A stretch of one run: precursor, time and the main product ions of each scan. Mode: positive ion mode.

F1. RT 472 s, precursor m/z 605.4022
<peaks>
103.0432, 0.13
115.0823, 0.12
117.0967, 0.39
145.0888, 0.13
157.1257, 0.14
161.0860, 0.09
165.0944, 1.00
175.1369, 0.11
233.1792, 0.17
265.0472, 0.11
313.2026, 0.16
371.2433, 0.12
375.2036, 0.19
389.2517, 0.11
431.3937, 0.15
433.2401, 0.19
434.2462, 0.12
459.2467, 0.16
491.2834, 0.24
547.6934, 0.09
549.3250, 0.30
550.3337, 0.11
569.3731, 0.09
576.3893, 0.32
576.8971, 0.18
602.3848, 0.12
603.3298, 0.12
603.4088, 0.22
</peaks>

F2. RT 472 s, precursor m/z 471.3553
<peaks>
149.1391, 0.25
251.0437, 0.26
321.2766, 1.00
</peaks>

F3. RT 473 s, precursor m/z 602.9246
<peaks>
99.0831, 0.29
103.0428, 0.49
108.0897, 0.22
115.0807, 0.26
117.0960, 1.00
161.0842, 0.45
165.0945, 0.56
175.1358, 0.37
233.1803, 0.28
255.1592, 0.22
265.0521, 0.40
313.2040, 0.24
375.1991, 0.30
376.2074, 0.21
389.2521, 0.37
433.2407, 0.44
447.2949, 0.29
459.2501, 0.31
471.3476, 0.28
487.3241, 0.29
491.2841, 0.45
509.3030, 0.21
549.3214, 0.53
576.4000, 0.67
599.4066, 0.24
599.9033, 0.41
601.3838, 0.39
</peaks>

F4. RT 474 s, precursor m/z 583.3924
<peaks>
117.0601, 0.52
117.0949, 0.34
131.0878, 0.22
145.0893, 0.87
147.1215, 0.27
175.1345, 0.55
233.1781, 0.51
313.2068, 0.22
331.2096, 0.30
339.2914, 1.00
389.2167, 0.23
447.2615, 0.45
505.2987, 0.25
547.8627, 0.27
554.3754, 0.46
554.8830, 0.38
555.3726, 0.28
563.3431, 0.27
</peaks>

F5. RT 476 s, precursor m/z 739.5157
<peaks>
86.1014, 0.53
116.0750, 0.47
117.0960, 0.08
120.0849, 0.57
175.1360, 0.05
233.1679, 0.33
234.1714, 0.04
261.1621, 0.19
262.1642, 0.05
263.1411, 1.00
264.1458, 0.19
346.2762, 0.17
364.2885, 0.14
365.2931, 0.06
376.2245, 0.04
459.3604, 0.96
460.3632, 0.37
461.3637, 0.05
477.3698, 0.18
624.4339, 0.08
625.4402, 0.04
737.4860, 0.68
737.9899, 0.48
</peaks>

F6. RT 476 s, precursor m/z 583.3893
<peaks>
117.0593, 0.50
117.0955, 0.55
145.0908, 0.79
175.1367, 0.62
233.1738, 0.30
331.1723, 0.31
331.2108, 0.34
339.2919, 0.61
371.2419, 0.24
389.2236, 0.39
389.2663, 0.33
447.2493, 0.59
447.2881, 0.43
505.3016, 0.76
554.3740, 1.00
554.8716, 0.77
555.3794, 0.44
563.3347, 0.65
</peaks>

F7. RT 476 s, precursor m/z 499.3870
<peaks>
497.3624, 1.00
</peaks>

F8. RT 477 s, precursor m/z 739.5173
<peaks>
86.1016, 0.31
116.0739, 0.19
117.0948, 0.07
120.0852, 0.20
121.0886, 0.05
175.1359, 0.06
233.1705, 0.14
263.1426, 0.36
264.1452, 0.09
346.2773, 0.05
364.2870, 0.07
459.3613, 0.39
460.3622, 0.12
477.3718, 0.07
736.4796, 0.04
737.4878, 1.00
737.9884, 0.89
</peaks>

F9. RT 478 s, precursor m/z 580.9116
<peaks>
81.0370, 0.28
117.0588, 0.47
117.0958, 0.95
131.0756, 0.29
145.0897, 1.00
149.1381, 0.35
175.1364, 0.60
255.1599, 0.33
339.2949, 0.77
389.2168, 0.58
389.2564, 0.39
447.2547, 0.46
505.3043, 0.40
506.3051, 0.34
554.3739, 0.61
554.8742, 0.64
563.3489, 0.59
</peaks>

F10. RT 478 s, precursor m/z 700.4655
<peaks>
59.0572, 0.12
81.0351, 0.16
87.0487, 0.12
99.0842, 0.21
103.0423, 0.23
108.0918, 0.21
117.0959, 1.00
157.1063, 0.36
175.1370, 0.78
176.1405, 0.12
186.1273, 0.26
233.1792, 0.40
255.1588, 0.20
313.2004, 0.12
331.2099, 0.17
333.1526, 0.13
389.2517, 0.28
391.1957, 0.14
403.2382, 0.11
447.2968, 0.25
449.2381, 0.22
505.3449, 0.15
507.2798, 0.20
565.3149, 0.23
623.3555, 0.20
671.4486, 0.20
681.4059, 0.20
682.4070, 0.16
</peaks>

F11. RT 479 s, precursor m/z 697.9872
<peaks>
87.0484, 0.17
99.0862, 0.39
103.0440, 0.17
108.0892, 0.23
115.0786, 0.18
117.0952, 1.00
131.0734, 0.15
133.0901, 0.21
157.1070, 0.35
157.1261, 0.34
175.1365, 0.78
176.1378, 0.14
186.1281, 0.16
233.1795, 0.30
291.2191, 0.18
331.2165, 0.13
389.2464, 0.18
429.2874, 0.12
449.2308, 0.13
507.2811, 0.17
565.2999, 0.15
623.3561, 0.16
671.4504, 0.13
681.4196, 0.14
693.9625, 0.26
694.4617, 0.84
694.9642, 0.55
695.4747, 0.18
</peaks>

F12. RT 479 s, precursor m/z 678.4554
<peaks>
87.0480, 0.56
99.0844, 0.34
108.0895, 0.27
117.0953, 1.00
131.0749, 0.22
133.0897, 0.20
157.1066, 0.50
165.0899, 0.20
175.1373, 0.88
186.1280, 0.20
215.1517, 0.21
233.1791, 0.34
291.2182, 0.22
313.2029, 0.35
331.2220, 0.18
389.2528, 0.27
447.2964, 0.49
463.2537, 0.41
521.2922, 0.32
563.3613, 0.21
579.3312, 0.32
637.3732, 0.28
638.3724, 0.33
642.4272, 0.31
649.4374, 0.39
675.4635, 0.23
676.4745, 0.24
</peaks>

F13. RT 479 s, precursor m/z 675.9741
<peaks>
87.0490, 0.52
89.0652, 0.29
99.0849, 0.37
103.0438, 0.41
115.0794, 0.19
117.0951, 1.00
118.0975, 0.13
131.0753, 0.28
133.0900, 0.37
157.1267, 0.23
175.1363, 0.55
176.1432, 0.21
186.1308, 0.14
191.0998, 0.13
233.1783, 0.44
234.1798, 0.18
255.1604, 0.23
313.2050, 0.17
331.2072, 0.14
389.2477, 0.22
405.2086, 0.23
429.2821, 0.20
463.2530, 0.21
579.3307, 0.19
637.3771, 0.26
649.4323, 0.26
672.4524, 0.24
673.4388, 0.21
</peaks>

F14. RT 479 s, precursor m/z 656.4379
<peaks>
87.0499, 0.54
99.0837, 0.35
103.0438, 0.43
108.0911, 0.29
115.0798, 0.28
117.0959, 1.00
118.0991, 0.19
157.1062, 0.39
175.1372, 0.67
176.1451, 0.21
186.1302, 0.40
215.1471, 0.26
233.1807, 0.40
303.1448, 0.24
313.2024, 0.26
331.2137, 0.22
343.1921, 0.19
371.2422, 0.31
389.2531, 0.32
419.2220, 0.20
447.2941, 0.28
477.2708, 0.48
535.3129, 0.48
593.3538, 0.22
627.4181, 0.34
627.9200, 0.28
651.3992, 0.30
652.4063, 0.21
</peaks>

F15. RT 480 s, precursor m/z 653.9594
<peaks>
87.0494, 0.30
99.0857, 0.23
103.0420, 0.29
108.0917, 0.23
115.0794, 0.13
117.0954, 1.00
131.0744, 0.17
157.1086, 0.17
157.1264, 0.30
175.1366, 0.56
176.1394, 0.12
186.1295, 0.15
205.1111, 0.09
233.1772, 0.33
303.1415, 0.14
313.2046, 0.13
331.2108, 0.20
361.1858, 0.11
371.2475, 0.11
390.2560, 0.09
419.2312, 0.12
477.2702, 0.31
535.3123, 0.21
593.3528, 0.17
596.0567, 0.10
627.4215, 0.29
650.4415, 0.12
651.3911, 0.26
</peaks>

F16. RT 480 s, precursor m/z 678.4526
<peaks>
81.0347, 0.14
87.0475, 0.27
99.0854, 0.20
103.0439, 0.43
115.0778, 0.14
117.0943, 1.00
133.0899, 0.14
157.1084, 0.24
157.1302, 0.26
175.1365, 0.68
186.1275, 0.32
191.0913, 0.13
233.1777, 0.45
255.1591, 0.17
289.1302, 0.12
313.1983, 0.17
331.2205, 0.14
347.1696, 0.36
389.2497, 0.40
405.2108, 0.27
447.2960, 0.15
463.2578, 0.30
505.3339, 0.19
521.2955, 0.33
579.3278, 0.28
637.3712, 0.29
649.4363, 0.32
649.9245, 0.20
</peaks>

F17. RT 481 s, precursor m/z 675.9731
<peaks>
81.0349, 0.16
99.0846, 0.20
103.0451, 0.39
115.0792, 0.27
117.0955, 0.78
131.0741, 0.17
133.0918, 0.19
157.1086, 0.18
157.1258, 0.16
175.1362, 1.00
186.1261, 0.42
191.0954, 0.17
233.1773, 0.33
255.1651, 0.15
313.2024, 0.28
347.1673, 0.19
405.2152, 0.26
447.2971, 0.22
463.2535, 0.30
464.2688, 0.18
521.3024, 0.17
545.3701, 0.16
579.3305, 0.28
637.3818, 0.32
649.4347, 0.23
649.9420, 0.20
672.4446, 0.51
672.9439, 0.27
</peaks>

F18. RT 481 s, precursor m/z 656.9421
<peaks>
81.0373, 0.25
87.0496, 0.27
99.0854, 0.28
103.0428, 0.62
108.0903, 0.31
115.0794, 0.19
117.0945, 1.00
147.0706, 0.25
157.1085, 0.39
175.1376, 0.64
186.1277, 0.50
201.1091, 0.19
233.1775, 0.24
255.1621, 0.21
303.1429, 0.24
313.2027, 0.41
331.2085, 0.29
361.1842, 0.69
362.1901, 0.20
389.2537, 0.39
419.2240, 0.79
477.2703, 0.44
535.3141, 0.48
593.3497, 0.47
627.4271, 0.75
627.9190, 0.26
651.3883, 0.55
652.3987, 0.37
</peaks>

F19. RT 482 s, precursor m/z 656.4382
<peaks>
87.0496, 0.45
99.0859, 0.30
103.0447, 0.45
115.0816, 0.19
117.0948, 1.00
147.0691, 0.16
157.1069, 0.35
157.1272, 0.23
175.1370, 0.82
186.1256, 0.20
215.1498, 0.18
255.1597, 0.20
303.1415, 0.18
313.1994, 0.23
331.2070, 0.22
361.1859, 0.56
371.2423, 0.22
389.2549, 0.54
419.2287, 0.65
447.2950, 0.29
477.2679, 0.45
535.3107, 0.44
593.3547, 0.46
594.3566, 0.19
627.4155, 0.25
627.9282, 0.29
651.3889, 0.47
652.3943, 0.32
</peaks>

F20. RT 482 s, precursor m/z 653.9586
<peaks>
99.0846, 0.32
103.0431, 0.47
108.0925, 0.19
115.0797, 0.21
117.0953, 1.00
157.1102, 0.23
175.1369, 0.88
186.1299, 0.25
205.1114, 0.27
233.1767, 0.51
255.1524, 0.16
285.1251, 0.16
291.2234, 0.17
313.2023, 0.33
331.2096, 0.37
361.1882, 0.34
389.2514, 0.41
419.2277, 0.19
477.2669, 0.28
505.3407, 0.17
535.3076, 0.24
593.3519, 0.43
627.4222, 0.34
627.9249, 0.43
650.4420, 0.32
650.9362, 0.22
651.3954, 0.37
652.3972, 0.16
</peaks>

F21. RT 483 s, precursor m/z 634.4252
<peaks>
87.0490, 0.20
99.0870, 0.26
103.0434, 0.46
117.0948, 1.00
131.0750, 0.19
157.1058, 0.21
157.1268, 0.38
161.0858, 0.33
175.1365, 0.63
186.1277, 0.32
255.1597, 0.28
313.2003, 0.18
317.1633, 0.18
331.2076, 0.23
353.2318, 0.20
371.2432, 0.34
375.2042, 0.26
389.2500, 0.24
390.2546, 0.18
433.2404, 0.49
491.2795, 0.49
549.3311, 0.31
605.4069, 0.65
607.3616, 0.31
631.3295, 0.23
631.3879, 0.18
631.4510, 0.39
632.4579, 0.22
</peaks>

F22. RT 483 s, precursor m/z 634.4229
<peaks>
99.0856, 0.42
103.0445, 0.65
108.0931, 0.26
115.0787, 0.33
117.0949, 1.00
157.1082, 0.72
157.1288, 0.44
161.0831, 0.45
175.1376, 0.83
176.1411, 0.27
186.1275, 0.33
233.1789, 0.57
291.2186, 0.36
313.1995, 0.39
331.2115, 0.38
357.1896, 0.31
371.2397, 0.36
375.1995, 0.55
389.2574, 0.30
433.2433, 0.74
491.2882, 0.65
505.3308, 0.27
549.3251, 0.45
605.4106, 0.59
605.9153, 0.41
607.3704, 0.57
631.4555, 0.49
632.4675, 0.27
</peaks>

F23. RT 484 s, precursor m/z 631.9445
<peaks>
87.0467, 0.12
99.0836, 0.14
103.0438, 0.20
117.0957, 1.00
137.1133, 0.12
157.1108, 0.15
161.0830, 0.15
175.1356, 0.59
176.1399, 0.10
186.1289, 0.20
233.1793, 0.29
255.1595, 0.17
313.1986, 0.15
317.1565, 0.13
371.2448, 0.22
375.1995, 0.24
389.2517, 0.24
433.2465, 0.25
491.2848, 0.20
492.2916, 0.12
549.3270, 0.26
605.4041, 0.32
605.9122, 0.22
607.3672, 0.31
608.3665, 0.10
628.4307, 0.19
628.9202, 0.11
629.4354, 0.19
</peaks>

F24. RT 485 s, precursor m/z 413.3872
<peaks>
149.1003, 1.00
150.1042, 0.11
151.0792, 0.12
174.1055, 0.05
175.1150, 0.11
189.1309, 0.36
190.1352, 0.07
</peaks>

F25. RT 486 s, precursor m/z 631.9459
<peaks>
87.0477, 0.21
108.0880, 0.22
115.0783, 0.19
117.0953, 0.80
118.0988, 0.20
157.1091, 0.24
175.1348, 0.17
233.1793, 0.24
433.2465, 0.40
491.2905, 0.43
549.3247, 0.18
577.0412, 0.24
605.4037, 0.33
605.8999, 0.30
607.3676, 0.29
628.4287, 1.00
628.9190, 0.46
629.4423, 0.23
</peaks>

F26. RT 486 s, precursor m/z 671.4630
<peaks>
89.0645, 0.27
117.0964, 0.39
131.0747, 1.00
133.0901, 0.26
175.1374, 0.52
507.3254, 0.18
634.4106, 0.62
635.4272, 0.28
</peaks>

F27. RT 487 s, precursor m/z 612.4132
<peaks>
99.0846, 0.26
117.0611, 0.21
117.0960, 1.00
157.1119, 0.27
175.1354, 0.52
184.0771, 0.28
279.2352, 0.71
313.2038, 0.33
331.2099, 0.36
389.2198, 0.49
447.2628, 0.50
471.3869, 0.19
505.3008, 0.62
563.3448, 0.43
583.3940, 0.76
583.8978, 0.58
584.4105, 0.35
609.3386, 0.19
</peaks>

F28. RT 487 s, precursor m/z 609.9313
<peaks>
80.0715, 0.17
87.0485, 0.18
99.0864, 0.18
115.0798, 0.19
117.0581, 0.44
117.0952, 0.69
157.1048, 0.25
175.1031, 0.17
175.1351, 0.33
184.0790, 0.21
279.2373, 0.52
313.2018, 0.21
389.2177, 0.24
389.2516, 0.31
447.2529, 0.26
447.2887, 0.24
448.2577, 0.22
505.3047, 0.28
563.3414, 0.26
583.3929, 1.00
583.8949, 0.47
606.3848, 0.19
606.9203, 0.19
607.3879, 0.27
</peaks>

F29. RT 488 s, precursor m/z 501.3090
<peaks>
499.3406, 1.00
</peaks>

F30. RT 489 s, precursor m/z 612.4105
<peaks>
87.0496, 0.28
99.0867, 0.33
117.0943, 1.00
157.1069, 0.23
175.1359, 0.74
186.1271, 0.19
255.1523, 0.23
277.2176, 0.21
279.2340, 0.40
329.1729, 0.18
335.1648, 0.18
389.2199, 0.45
389.2565, 0.45
447.2518, 0.38
505.3000, 0.24
546.3705, 0.21
563.3414, 0.28
564.3461, 0.18
583.3965, 0.45
583.9001, 0.40
595.4249, 0.20
609.3588, 0.46
609.4100, 0.25
610.3698, 0.29
</peaks>

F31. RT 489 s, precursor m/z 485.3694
<peaks>
190.0906, 0.06
321.2786, 0.83
322.2810, 0.16
482.2584, 0.07
482.3704, 0.28
483.2571, 0.06
483.3803, 1.00
</peaks>

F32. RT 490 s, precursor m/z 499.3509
<peaks>
177.0919, 0.10
481.3322, 0.25
482.3363, 0.11
497.3610, 1.00
</peaks>

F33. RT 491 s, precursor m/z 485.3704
<peaks>
321.2803, 0.13
322.2817, 0.05
399.3234, 0.05
482.2618, 0.04
482.3708, 0.12
483.3823, 1.00
</peaks>

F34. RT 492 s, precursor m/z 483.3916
<peaks>
321.2789, 0.14
331.2680, 0.06
399.3291, 0.06
451.3573, 0.06
480.3154, 0.11
481.2572, 0.45
481.3656, 1.00
</peaks>

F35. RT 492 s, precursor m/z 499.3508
<peaks>
119.0916, 0.15
497.3575, 1.00
</peaks>

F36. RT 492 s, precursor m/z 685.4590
<peaks>
99.0855, 0.30
103.0423, 0.21
108.0885, 0.25
115.0804, 0.40
117.0956, 1.00
119.0725, 0.20
157.1233, 0.31
175.1370, 0.95
186.1295, 0.36
205.1091, 0.25
233.1760, 0.23
255.1582, 0.29
313.2044, 0.49
331.2101, 0.22
361.1857, 0.30
389.2547, 0.63
390.2556, 0.21
419.2287, 0.45
447.2950, 0.40
477.2680, 0.36
505.3453, 0.33
535.3059, 0.34
593.3530, 0.34
651.3895, 0.22
652.4058, 0.23
656.4362, 0.19
656.9483, 0.34
683.4805, 0.32
</peaks>

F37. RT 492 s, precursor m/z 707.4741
<peaks>
81.0362, 0.23
87.0505, 0.22
99.0835, 0.23
103.0448, 0.36
117.0959, 1.00
118.1004, 0.15
131.0737, 0.16
157.1078, 0.42
175.1367, 0.87
186.1285, 0.38
191.0947, 0.14
233.1794, 0.38
255.1607, 0.18
313.2012, 0.21
331.2098, 0.27
347.1657, 0.20
389.2548, 0.23
405.2075, 0.28
447.2896, 0.24
463.2539, 0.19
505.3331, 0.19
521.3056, 0.24
579.3417, 0.22
637.3789, 0.29
638.3827, 0.15
678.4529, 0.20
695.4230, 0.43
696.4186, 0.25
</peaks>

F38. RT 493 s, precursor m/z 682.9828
<peaks>
99.0844, 0.25
103.0440, 0.24
108.0900, 0.16
115.0801, 0.17
117.0957, 1.00
119.0747, 0.15
157.1258, 0.32
175.1362, 0.96
186.1280, 0.16
205.1103, 0.18
233.1784, 0.28
234.1885, 0.15
291.2191, 0.18
331.2120, 0.16
361.1849, 0.34
371.2455, 0.20
389.2523, 0.29
419.2261, 0.28
447.2970, 0.17
477.2684, 0.32
505.3377, 0.19
535.3126, 0.37
593.3558, 0.21
651.3891, 0.29
656.4397, 0.17
679.4606, 0.21
680.4642, 0.15
681.4718, 0.17
</peaks>

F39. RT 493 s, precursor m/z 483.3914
<peaks>
187.0400, 0.16
194.1322, 0.10
321.2777, 0.24
331.2691, 0.06
399.3291, 0.05
400.3309, 0.04
451.3542, 0.05
452.3582, 0.05
453.3734, 0.23
454.3704, 0.09
466.3725, 0.05
480.3215, 0.12
481.2593, 0.36
481.3642, 1.00
</peaks>

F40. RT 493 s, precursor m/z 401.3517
<peaks>
95.0897, 0.09
97.0692, 0.51
107.0896, 0.07
109.0695, 1.00
109.1072, 0.11
110.0729, 0.09
121.1059, 0.07
123.0845, 0.11
123.1216, 0.06
133.1044, 0.08
135.1199, 0.08
137.1360, 0.06
147.1207, 0.11
149.1013, 0.06
149.1360, 0.09
159.1206, 0.08
161.1352, 0.11
163.1138, 0.09
173.1346, 0.09
175.1530, 0.06
177.1287, 0.06
189.1703, 0.07
203.1446, 0.08
231.1768, 0.08
299.2383, 0.15
365.3200, 0.11
383.3322, 0.31
384.3365, 0.10
</peaks>

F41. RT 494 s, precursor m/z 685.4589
<peaks>
87.0491, 0.16
99.0841, 0.27
103.0432, 0.36
115.0802, 0.12
117.0952, 1.00
157.1074, 0.30
175.1348, 0.45
186.1276, 0.21
233.1799, 0.36
255.1605, 0.12
313.1987, 0.29
331.2134, 0.16
361.1820, 0.26
389.2489, 0.25
419.2263, 0.14
447.2976, 0.27
477.2678, 0.37
478.2752, 0.14
487.3246, 0.12
505.3365, 0.12
535.3210, 0.28
536.3132, 0.20
593.3517, 0.29
651.3942, 0.41
652.3940, 0.14
656.4463, 0.25
683.4210, 0.12
683.4845, 0.11
</peaks>

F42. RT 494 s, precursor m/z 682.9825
<peaks>
87.0505, 0.27
99.0850, 0.35
103.0429, 0.35
108.0915, 0.31
115.0803, 0.17
117.0959, 1.00
137.1124, 0.23
147.0706, 0.27
157.1057, 0.42
157.1256, 0.21
175.1353, 0.67
186.1267, 0.28
205.1109, 0.25
233.1782, 0.51
291.2192, 0.22
313.2004, 0.23
331.2126, 0.29
389.2503, 0.27
419.2242, 0.39
447.2931, 0.17
477.2635, 0.18
535.3118, 0.29
593.3508, 0.46
651.3882, 0.45
656.4351, 0.27
657.4367, 0.16
679.4565, 0.45
681.4703, 0.25
</peaks>

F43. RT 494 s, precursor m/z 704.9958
<peaks>
87.0509, 0.16
99.0861, 0.11
103.0422, 0.13
108.0915, 0.12
115.0794, 0.32
117.0951, 0.74
157.1073, 0.12
157.1272, 0.16
175.1373, 0.34
186.1269, 0.11
233.1772, 0.20
347.1706, 0.10
389.2541, 0.18
423.3197, 0.14
441.3328, 0.10
447.2990, 0.20
463.2538, 0.15
521.3028, 0.17
579.3421, 0.14
580.3348, 0.10
637.3842, 0.17
678.4536, 0.16
679.4605, 0.11
695.4043, 0.14
700.9648, 0.13
701.4700, 1.00
701.9700, 0.51
702.4752, 0.20
</peaks>

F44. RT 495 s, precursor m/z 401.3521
<peaks>
81.0751, 0.07
95.0905, 0.08
97.0695, 0.65
107.0904, 0.08
109.0694, 1.00
109.1059, 0.06
110.0726, 0.07
119.0900, 0.05
121.1051, 0.07
123.0848, 0.19
123.1213, 0.06
133.1059, 0.09
135.1211, 0.09
145.1052, 0.06
147.1208, 0.09
149.1360, 0.08
159.1213, 0.08
161.1367, 0.07
163.1156, 0.05
173.1358, 0.06
175.1521, 0.06
177.1308, 0.08
185.1355, 0.05
271.2094, 0.07
299.2395, 0.15
365.3220, 0.08
383.3332, 0.26
384.3369, 0.07
</peaks>

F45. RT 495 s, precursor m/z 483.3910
<peaks>
187.0389, 0.12
321.2792, 0.06
399.3291, 0.05
453.3766, 0.05
480.3222, 0.05
481.2675, 0.13
481.3668, 1.00
</peaks>

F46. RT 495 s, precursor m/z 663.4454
<peaks>
87.0488, 0.41
99.0884, 0.18
103.0424, 0.57
115.0808, 0.33
117.0959, 1.00
157.1065, 0.26
157.1262, 0.45
161.0839, 0.19
175.1381, 0.62
215.1465, 0.17
233.1765, 0.37
255.1624, 0.29
313.2029, 0.27
331.2101, 0.26
371.2441, 0.36
375.2013, 0.60
389.2487, 0.40
433.2437, 0.51
447.2887, 0.35
491.2812, 0.57
505.3348, 0.21
549.3363, 0.27
607.3698, 0.47
634.4325, 0.45
634.9326, 0.36
638.4907, 0.18
661.3480, 0.25
661.4556, 0.30
</peaks>

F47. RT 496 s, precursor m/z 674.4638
<peaks>
101.1024, 0.25
103.0447, 0.46
117.0939, 1.00
147.0713, 0.24
157.1077, 0.24
157.1254, 0.50
175.1359, 0.53
201.1302, 0.23
233.1770, 0.38
255.1610, 0.27
289.2142, 0.26
313.1889, 0.23
419.2283, 0.43
521.3358, 0.25
535.3090, 0.32
545.3746, 0.31
593.3547, 0.37
637.4258, 0.47
651.3944, 0.40
670.9253, 0.47
671.4265, 0.87
671.9214, 0.53
672.4115, 0.27
</peaks>

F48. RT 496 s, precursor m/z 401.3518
<peaks>
81.0755, 0.08
95.0905, 0.09
97.0697, 0.67
98.0728, 0.05
107.0897, 0.07
109.0694, 1.00
109.1055, 0.08
110.0732, 0.08
119.0898, 0.05
121.1058, 0.09
123.0845, 0.17
123.1208, 0.06
133.1055, 0.07
135.1208, 0.09
145.1053, 0.06
147.1206, 0.09
149.1366, 0.08
159.1213, 0.07
161.1363, 0.07
163.1160, 0.06
173.1361, 0.05
175.1522, 0.05
177.1315, 0.09
271.2088, 0.05
299.2390, 0.12
365.3223, 0.07
383.3329, 0.22
384.3368, 0.06
</peaks>

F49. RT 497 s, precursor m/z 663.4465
<peaks>
99.0854, 0.51
103.0439, 0.51
115.0790, 0.24
117.0960, 0.93
157.1064, 0.39
161.0819, 0.25
175.1362, 0.84
186.1260, 0.50
233.1758, 0.52
255.1589, 0.25
291.2194, 0.23
313.2049, 0.55
317.1613, 0.38
331.2085, 0.38
375.2031, 0.70
389.2546, 0.83
433.2437, 0.70
447.2909, 0.31
491.2850, 1.00
492.2874, 0.25
549.3317, 0.46
607.3738, 0.50
608.3770, 0.30
630.4927, 0.24
634.4330, 0.52
634.9357, 0.27
638.5025, 0.22
661.4960, 0.25
</peaks>

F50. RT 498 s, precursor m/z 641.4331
<peaks>
87.0491, 0.13
108.0903, 0.15
117.0586, 0.40
117.0958, 1.00
133.0916, 0.23
157.1248, 0.27
175.1364, 0.52
233.1762, 0.34
291.2226, 0.15
313.2086, 0.26
331.1707, 0.30
331.2108, 0.15
371.2457, 0.14
389.2181, 0.18
389.2577, 0.33
447.2553, 0.46
447.2946, 0.39
448.2672, 0.14
505.3007, 0.29
563.3480, 0.27
581.3831, 0.21
581.7192, 0.16
612.4100, 0.53
612.9193, 0.39
613.4448, 0.14
621.3846, 0.24
639.4215, 0.15
</peaks>

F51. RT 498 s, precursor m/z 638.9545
<peaks>
99.0850, 0.18
108.0899, 0.28
115.0800, 0.20
117.0606, 0.31
117.0945, 0.91
157.1256, 0.30
175.1371, 1.00
233.1781, 0.64
313.2097, 0.33
331.1719, 0.35
349.2572, 0.20
389.2172, 0.50
389.2522, 0.43
447.2571, 0.38
448.2599, 0.17
505.3087, 0.22
563.3379, 0.20
564.3499, 0.22
581.3858, 0.27
581.7138, 0.42
612.4140, 0.41
612.9286, 0.50
613.4174, 0.17
635.4301, 0.25
636.0720, 0.21
637.4274, 0.18
</peaks>

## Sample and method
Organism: Mus musculus
Mass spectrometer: impact
Preparation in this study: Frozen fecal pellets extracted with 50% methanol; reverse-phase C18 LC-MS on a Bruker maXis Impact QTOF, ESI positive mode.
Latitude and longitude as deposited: 32.84 N, 117.26 W
Material: feces
Method: LC-MS C18 positive ESI, maXis Impact
Time: day 35 post-infection
Health: healthy
Infection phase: post
Extract: 50% methanol
Treatment: uninfected control
